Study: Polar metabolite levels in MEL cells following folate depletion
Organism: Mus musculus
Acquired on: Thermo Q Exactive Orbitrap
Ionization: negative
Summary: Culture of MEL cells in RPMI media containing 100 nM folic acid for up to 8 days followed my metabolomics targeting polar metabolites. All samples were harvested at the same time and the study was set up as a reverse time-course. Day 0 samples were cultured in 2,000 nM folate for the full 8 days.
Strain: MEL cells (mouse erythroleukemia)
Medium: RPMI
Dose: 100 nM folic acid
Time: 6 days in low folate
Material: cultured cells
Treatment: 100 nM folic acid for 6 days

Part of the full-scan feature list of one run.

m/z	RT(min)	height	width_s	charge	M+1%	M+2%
137.951	10.87	3.8e4	9	-	-	-
332.032	10.91	4.3e5	12	-	-	-
71.014	10.91	4.2e5	14	-	-	-
308.993	10.91	2.9e5	12	-	-	-
348.027	10.91	2.2e5	12	-	-	-
230.992	10.91	2.2e5	12	-	-	-
386.018	10.91	1.9e5	16	-	-	-
154.997	10.91	1.8e5	12	-	-	-
252.974	10.91	1.3e5	9	-	-	-
98.025	10.91	1.2e5	41	-	-	-
159.011	10.91	1.1e5	12	-	-	-
125.900	10.91	9.0e4	12	-	-	-
744.089	10.91	8.6e4	9	-	-	-
371.540	10.91	8.2e4	12	-	-	-
143.072	10.91	5.3e4	19	-	-	-
430.117	10.91	5.2e4	14	-	-	-
197.007	10.91	4.8e4	9	-	-	-
348.038	10.91	4.7e4	9	-	-	-
133.055	10.95	2.4e5	9	-	-	-
445.055	10.95	1.9e5	12	-	-	-
323.063	10.95	1.4e5	53	-	-	-
723.916	10.95	1.3e5	14	-	-	-
133.027	10.95	1.2e5	12	-	-	-
201.039	10.95	1.1e5	12	-	-	-
119.017	10.95	1.0e5	12	-	-	-
199.002	10.95	9.9e4	14	-	-	-
325.042	10.95	8.7e4	14	-	-	-
611.149	10.95	5.9e4	12	-	-	-
299.016	10.95	5.7e4	12	-	-	-
132.996	10.95	5.0e4	12	-	-	-
294.084	10.95	4.5e4	14	-	-	-
321.065	10.99	3.4e5	9	-	-	-
161.046	10.99	3.1e5	18	-	-	-
277.034	10.99	1.5e5	16	-	-	-
647.920	10.99	1.4e5	11	-	-	-
387.011	10.99	1.0e5	12	-	-	-
235.014	10.99	8.6e4	11	-	-	-
219.037	10.99	8.1e4	11	-	-	-
519.054	10.99	4.4e4	18	-	-	-
134.047	11.02	4.9e5	9	1	10	-
312.464	11.02	3.3e5	14	2	27	-
228.029	11.02	3.0e5	14	-	-	-
708.027	11.02	2.5e5	11	-	-	-
307.032	11.02	2.2e5	28	-	-	-
314.966	11.02	2.2e5	11	-	-	-
508.997	11.02	1.7e5	14	-	-	-
235.992	11.02	1.5e5	14	-	-	-
509.949	11.02	1.4e5	7	-	-	-
274.141	11.02	1.0e5	14	-	-	-
641.916	11.02	9.7e4	16	-	-	-
171.067	11.02	7.6e4	14	-	-	-
395.065	11.02	7.6e4	23	-	-	-
239.078	11.02	7.3e4	9	-	-	-
141.020	11.02	6.4e4	9	-	-	-
125.025	11.02	4.7e4	16	-	-	-
781.463	11.06	4.5e5	11	2	66	-
561.949	11.06	3.6e5	11	-	-	-
264.976	11.06	3.5e5	16	-	-	-
576.949	11.06	3.3e5	14	2	48	-
565.964	11.06	2.9e5	11	-	-	-
152.928	11.06	2.4e5	32	-	-	-
383.028	11.06	2.2e5	16	-	-	-
293.487	11.06	2.0e5	16	-	-	-
319.045	11.06	1.8e5	28	-	-	-
583.918	11.06	1.8e5	14	-	-	-
276.981	11.06	1.6e5	11	-	-	-
603.966	11.06	1.5e5	16	-	-	-
351.058	11.06	1.4e5	16	-	-	-
789.452	11.06	1.1e5	9	-	-	-
284.979	11.06	1.1e5	11	-	-	-
703.996	11.06	8.4e4	16	-	-	-
291.038	11.06	7.5e4	9	-	-	-
570.965	11.06	7.3e4	11	-	-	-
501.218	11.06	6.9e4	8	-	-	-
583.968	11.06	6.8e4	9	-	-	-
584.939	11.06	6.1e4	14	-	-	-
112.041	11.06	6.0e4	32	-	-	-
157.087	11.06	5.2e4	117	-	-	-
177.041	11.06	4.9e4	60	-	-	-
75.995	11.06	3.0e4	11	-	-	-
392.905	11.10	4.3e5	16	1	15	19
587.982	11.10	3.9e5	16	1	27	15
524.963	11.10	3.6e5	14	-	-	-
311.470	11.10	2.7e5	14	-	-	-
535.038	11.10	2.5e5	11	1	20	-
203.068	11.10	2.3e5	16	-	-	-
278.952	11.10	2.2e5	14	-	-	-
770.478	11.10	2.2e5	11	2	61	-
74.994	11.10	2.1e5	18	-	-	-
158.926	11.10	2.0e5	16	-	-	-
476.991	11.10	1.8e5	11	2	39	-
536.449	11.10	1.6e5	9	2	80	-
538.950	11.10	1.6e5	14	-	-	-
355.981	11.10	1.5e5	11	-	-	-
792.448	11.10	1.4e5	11	-	-	-
792.052	11.10	1.4e5	11	-	-	-
260.861	11.10	1.3e5	14	-	-	-
567.940	11.10	1.3e5	11	-	-	-
272.481	11.10	1.2e5	16	-	-	-
563.937	11.10	1.1e5	14	-	-	-
546.935	11.10	1.1e5	9	-	-	-
565.917	11.10	1.1e5	14	-	-	-
830.450	11.10	8.6e4	11	-	-	-
623.949	11.10	7.5e4	9	-	-	-
126.500	11.10	7.5e4	14	-	-	-
551.939	11.10	7.2e4	16	-	-	-
282.463	11.10	6.6e4	9	-	-	-
339.201	11.10	6.5e4	79	-	-	-
188.021	11.10	5.9e4	53	-	-	-
513.975	11.10	5.7e4	16	-	-	-
76.992	11.10	5.3e4	9	-	-	-
158.922	11.10	5.2e4	9	-	-	-
171.103	11.10	5.1e4	9	-	-	-
506.286	11.10	3.0e4	9	-	-	-
505.958	11.12	1.9e5	14	-	-	-
217.036	11.14	3.0e5	11	-	-	-
558.914	11.14	1.9e5	16	-	-	-
814.021	11.14	1.5e5	9	1	43	-
135.024	11.14	1.4e5	16	-	-	-
283.265	11.14	1.4e5	230	-	-	-
550.942	11.14	1.3e5	16	-	-	-
421.105	11.14	1.2e5	11	-	-	-
156.944	11.14	9.5e4	39	-	-	-
466.004	11.14	8.5e4	14	-	-	-
281.464	11.14	7.8e4	21	-	-	-
290.968	11.14	6.6e4	18	-	-	-
342.072	11.14	6.2e4	9	-	-	-
291.455	11.14	5.9e4	9	-	-	-
127.040	11.14	5.2e4	14	-	-	-
158.083	11.14	4.6e4	35	-	-	-
417.022	11.14	4.2e4	9	-	-	-
505.928	11.16	3.6e4	9	-	-	-
282.523	11.18	2.4e5	16	2	35	-
465.477	11.18	1.2e5	14	-	-	-
439.098	11.18	1.2e5	14	-	-	-
367.487	11.18	1.0e5	14	-	-	-
284.066	11.18	7.0e4	14	-	-	-
152.535	11.18	6.2e4	9	-	-	-
143.072	11.18	5.1e4	219	-	-	-
473.171	11.18	4.8e4	9	-	-	-
211.002	11.22	2.3e5	18	-	-	-
135.025	11.22	2.2e5	9	-	-	-
587.033	11.22	1.6e5	18	-	-	-
247.046	11.22	9.8e4	25	-	-	-
390.956	11.22	9.2e4	14	-	-	-
125.900	11.22	7.1e4	18	-	-	-
134.988	11.22	7.0e4	16	-	-	-
168.013	11.22	6.3e4	12	-	-	-
323.029	11.22	6.1e4	21	-	-	-
233.031	11.22	6.1e4	16	-	-	-
168.082	11.22	6.0e4	215	-	-	-
73.030	11.22	6.0e4	77	-	-	-
72.993	11.22	5.9e4	28	-	-	-
346.949	11.22	5.2e4	18	-	-	-
304.983	11.22	4.9e4	16	-	-	-
244.962	11.22	4.7e4	12	-	-	-
309.507	11.25	4.7e5	14	-	-	-
289.116	11.25	4.6e5	14	-	-	-
415.038	11.25	3.6e5	14	-	-	-
228.997	11.25	2.1e5	16	-	-	-
349.023	11.25	1.8e5	12	-	-	-
172.002	11.25	1.1e5	25	-	-	-
152.987	11.25	1.0e5	14	-	-	-
456.994	11.25	9.7e4	9	-	-	-
735.985	11.25	8.4e4	14	1	50	-
157.012	11.25	7.8e4	14	-	-	-
272.000	11.25	5.2e4	16	-	-	-
387.971	11.25	4.8e4	21	-	-	-
519.192	11.25	4.4e4	16	-	-	-
317.100	11.25	3.9e4	12	-	-	-
163.062	11.25	3.6e4	9	-	-	-
390.038	11.29	2.8e5	19	-	-	-
425.040	11.29	2.7e5	14	-	-	-
388.967	11.29	1.9e5	30	-	-	-
406.033	11.29	1.2e5	16	-	-	-
309.993	11.29	1.0e5	23	-	-	-
389.018	11.29	9.7e4	14	-	-	-
381.032	11.29	9.2e4	23	-	-	-
253.218	11.29	7.8e4	141	-	-	-
199.171	11.29	7.5e4	58	-	-	-
171.067	11.29	7.3e4	230	-	-	-
135.072	11.29	7.2e4	16	-	-	-
620.024	11.29	7.1e4	14	-	-	-
101.061	11.29	6.5e4	37	-	-	-
424.043	11.29	6.5e4	16	-	-	-
328.938	11.29	6.4e4	14	-	-	-
145.062	11.29	5.6e4	25	-	-	-
351.039	11.29	5.0e4	9	-	-	-
130.015	11.29	4.8e4	47	-	-	-
399.043	11.29	4.2e4	9	-	-	-
382.040	11.29	4.1e4	9	-	-	-
114.937	11.29	3.9e4	12	-	-	-
135.045	11.29	3.9e4	54	-	-	-
326.974	11.29	3.8e4	12	-	-	-
127.052	11.29	3.4e4	12	-	-	-
136.962	11.29	3.2e4	33	-	-	-
126.020	11.29	3.1e4	9	-	-	-
362.052	11.33	1.2e5	14	-	-	-
366.041	11.33	9.8e4	32	-	-	-
262.964	11.33	9.6e4	23	-	-	-
239.004	11.33	8.4e4	26	-	-	-
265.148	11.33	8.4e4	132	-	-	-
318.061	11.33	8.2e4	12	-	-	-
332.063	11.33	6.4e4	12	-	-	-
114.020	11.33	6.2e4	63	-	-	-
171.103	11.33	5.6e4	61	-	-	-
190.013	11.33	5.4e4	28	-	-	-
422.040	11.33	4.4e4	12	-	-	-
176.020	11.33	4.2e4	12	-	-	-
142.999	11.33	4.0e4	51	-	-	-
102.020	11.33	4.0e4	54	-	-	-
114.952	11.33	3.9e4	33	-	-	-
135.019	11.33	3.6e4	19	-	-	-
194.997	11.33	2.8e4	19	-	-	-
110.025	11.37	3.3e5	44	-	-	-
467.046	11.37	2.2e5	14	-	-	-
96.978	11.37	2.0e5	70	-	-	-
303.084	11.37	1.5e5	14	-	-	-
380.017	11.37	8.6e4	14	-	-	-
215.002	11.37	6.6e4	12	-	-	-
112.012	11.37	6.4e4	53	-	-	-
466.945	11.37	5.2e4	16	-	-	-
140.036	11.37	4.5e4	23	-	-	-
787.995	11.37	4.2e4	12	-	-	-
287.101	11.37	3.8e4	16	-	-	-
185.082	11.37	3.6e4	37	-	-	-
118.051	11.37	3.6e4	37	-	-	-
134.977	11.37	2.5e4	9	-	-	-
175.036	11.41	2.5e5	9	-	-	-
357.001	11.41	2.2e5	14	-	-	-
445.017	11.41	1.2e5	12	-	-	-
428.085	11.41	9.0e4	14	-	-	-
447.064	11.41	8.9e4	12	-	-	-
337.001	11.41	6.9e4	12	-	-	-
400.995	11.41	6.3e4	19	-	-	-
152.036	11.41	5.9e4	42	-	-	-
175.016	11.41	5.8e4	28	-	-	-
384.052	11.41	5.7e4	23	-	-	-
269.249	11.41	5.3e4	86	-	-	-
281.005	11.41	4.8e4	12	-	-	-
378.983	11.41	4.5e4	14	-	-	-
263.041	11.41	4.4e4	9	-	-	-
310.931	11.41	4.4e4	9	-	-	-
326.189	11.41	4.2e4	49	-	-	-
239.141	11.41	4.1e4	47	-	-	-
347.027	11.41	3.3e4	26	-	-	-
157.051	11.41	2.4e4	12	-	-	-
154.063	11.41	2.4e4	23	-	-	-
519.053	11.43	1.2e5	9	-	-	-
331.008	11.45	2.9e5	14	-	-	-
347.003	11.45	2.6e5	12	-	-	-
132.031	11.45	1.9e5	19	-	-	-
328.993	11.45	1.7e5	12	-	-	-
377.014	11.45	1.7e5	19	-	-	-
199.002	11.45	1.7e5	12	-	-	-
232.953	11.45	1.7e5	12	-	-	-
160.963	11.45	1.2e5	14	-	-	-
435.056	11.45	1.1e5	14	-	-	-
125.900	11.45	9.3e4	23	-	-	-
340.969	11.45	8.2e4	9	-	-	-
359.004	11.45	8.1e4	16	-	-	-
451.051	11.45	5.4e4	9	-	-	-
212.037	11.45	5.0e4	12	-	-	-
395.025	11.45	4.9e4	12	-	-	-
589.111	11.45	4.4e4	12	-	-	-
370.980	11.45	4.1e4	9	-	-	-
127.040	11.45	3.9e4	203	-	-	-
220.971	11.45	3.7e4	12	-	-	-
93.035	11.45	3.3e4	35	-	-	-
127.015	11.45	2.2e4	14	-	-	-
535.086	11.49	3.3e5	19	2	42	-
361.019	11.49	2.3e5	16	1	17	-
186.047	11.49	1.3e5	14	-	-	-
206.968	11.49	1.2e5	16	-	-	-
135.037	11.49	1.0e5	26	-	-	-
288.960	11.49	9.0e4	12	-	-	-
226.943	11.49	7.3e4	14	-	-	-
369.058	11.49	6.4e4	35	-	-	-
235.047	11.49	4.6e4	28	-	-	-
309.174	11.49	3.1e4	19	-	-	-
451.072	11.49	2.8e4	12	-	-	-
402.013	11.53	3.8e5	14	-	-	-
332.022	11.53	3.1e5	16	-	-	-
349.055	11.53	1.8e5	21	-	-	-
275.089	11.53	9.5e4	12	-	-	-
386.067	11.53	5.8e4	30	-	-	-
241.013	11.53	5.4e4	12	-	-	-
197.007	11.53	4.4e4	19	-	-	-
113.000	11.53	4.4e4	49	-	-	-
144.067	11.53	4.2e4	44	-	-	-
393.050	11.53	4.0e4	40	-	-	-
114.937	11.53	4.0e4	21	-	-	-
72.970	11.53	3.9e4	40	-	-	-
349.043	11.56	1.4e5	33	-	-	-
105.936	11.56	9.5e4	227	-	-	-
170.997	11.56	8.3e4	70	-	-	-
356.389	11.56	6.5e4	14	-	-	-
160.950	11.56	6.2e4	70	-	-	-
305.053	11.56	3.4e4	14	-	-	-
147.067	11.56	3.2e4	21	-	-	-
173.083	11.56	2.9e4	23	-	-	-
328.060	11.56	2.8e4	16	-	-	-
341.074	11.56	2.6e4	12	-	-	-
289.069	11.60	4.0e5	14	1	11	-
261.073	11.60	2.7e5	12	1	13	-
243.063	11.60	1.1e5	12	-	-	-
271.058	11.60	7.5e4	14	-	-	-
189.005	11.60	5.7e4	42	-	-	-
175.019	11.60	5.6e4	23	-	-	-
336.328	11.60	4.2e4	40	-	-	-
288.132	11.60	4.2e4	12	-	-	-
174.955	11.60	3.7e4	33	-	-	-
159.067	11.60	3.7e4	21	-	-	-
126.020	11.60	3.6e4	40	-	-	-
130.999	11.60	3.4e4	28	-	-	-
312.173	11.60	3.3e4	26	-	-	-
173.046	11.60	3.0e4	12	-	-	-
364.987	11.60	2.6e4	16	-	-	-
90.028	11.60	2.6e4	19	-	-	-
221.155	11.60	2.5e4	19	-	-	-
194.906	11.64	7.6e4	26	-	-	-
154.948	11.64	7.5e4	44	-	-	-
432.085	11.64	6.4e4	12	-	-	-
116.929	11.64	5.1e4	35	-	-	-
188.940	11.64	4.6e4	16	-	-	-
487.202	11.64	3.7e4	23	-	-	-
441.182	11.64	3.6e4	19	-	-	-
112.936	11.64	3.6e4	42	-	-	-
140.979	11.64	3.2e4	12	-	-	-
304.080	11.64	3.2e4	9	-	-	-
158.945	11.64	3.0e4	16	-	-	-
157.051	11.64	2.9e4	16	-	-	-
175.087	11.64	2.6e4	12	-	-	-
234.992	11.64	2.3e4	9	-	-	-
351.058	11.68	3.0e5	26	1	16	-
118.999	11.68	2.6e5	19	-	-	-
431.101	11.68	1.9e5	14	1	19	-
253.003	11.68	9.8e4	33	-	-	-
175.017	11.68	9.4e4	30	-	-	-
226.997	11.68	9.1e4	23	-	-	-
359.044	11.68	9.1e4	37	-	-	-
254.016	11.68	7.8e4	30	-	-	-
258.922	11.68	6.5e4	49	-	-	-
175.032	11.68	6.3e4	21	-	-	-
136.965	11.68	5.7e4	30	-	-	-
149.010	11.68	5.1e4	16	-	-	-
643.121	11.68	4.9e4	12	-	-	-
294.030	11.68	4.8e4	35	-	-	-
238.021	11.68	4.4e4	19	-	-	-
257.968	11.68	3.7e4	23	-	-	-
197.958	11.68	3.3e4	30	-	-	-
94.984	11.68	3.3e4	9	-	-	-
295.032	11.68	3.1e4	12	-	-	-
146.025	11.68	3.0e4	21	-	-	-
201.136	11.68	3.0e4	9	-	-	-
151.052	11.68	2.6e4	12	-	-	-
137.987	11.68	2.6e4	19	-	-	-
174.963	11.68	2.6e4	12	-	-	-
187.098	11.68	2.5e4	16	-	-	-
248.974	11.68	2.3e4	14	-	-	-
501.218	11.70	3.5e4	22	-	-	-
125.901	11.72	7.8e4	9	-	-	-
247.058	11.72	5.0e4	12	-	-	-
321.056	11.72	4.5e4	9	-	-	-
391.983	11.72	4.0e4	30	-	-	-
250.948	11.72	4.0e4	19	-	-	-
125.036	11.72	3.7e4	42	-	-	-
138.942	11.72	3.4e4	19	-	-	-
156.067	11.72	3.3e4	33	-	-	-
166.015	11.72	3.1e4	33	-	-	-
336.900	11.72	3.1e4	16	-	-	-
298.915	11.72	2.7e4	9	-	-	-
518.087	11.74	4.4e4	14	-	-	-
356.977	11.76	1.3e5	30	-	-	-
288.085	11.76	8.9e4	19	-	-	-
300.048	11.76	7.8e4	16	-	-	-
338.067	11.76	7.0e4	21	-	-	-
297.154	11.76	5.2e4	252	-	-	-
109.041	11.76	4.8e4	77	-	-	-
125.025	11.76	4.6e4	49	-	-	-
292.462	11.76	4.5e4	9	-	-	-
468.960	11.76	3.8e4	14	-	-	-
380.049	11.76	3.6e4	28	-	-	-
355.981	11.76	3.2e4	21	-	-	-
521.941	11.76	2.9e4	12	-	-	-
156.031	11.76	2.4e4	14	-	-	-
509.934	11.78	7.1e4	12	1	39	21
205.036	11.80	3.9e5	30	1	10	-
386.018	11.80	3.5e5	16	1	11	-
244.471	11.80	3.1e5	14	-	-	-
390.983	11.80	2.9e5	35	-	-	-
380.545	11.80	1.2e5	16	-	-	-
306.051	11.80	7.6e4	16	-	-	-
253.476	11.80	7.4e4	12	-	-	-
273.483	11.80	7.3e4	14	-	-	-
505.964	11.80	5.9e4	12	-	-	-
143.035	11.80	5.4e4	51	-	-	-
158.083	11.80	4.3e4	23	-	-	-
371.091	11.80	4.3e4	9	-	-	-
110.036	11.80	4.3e4	19	-	-	-
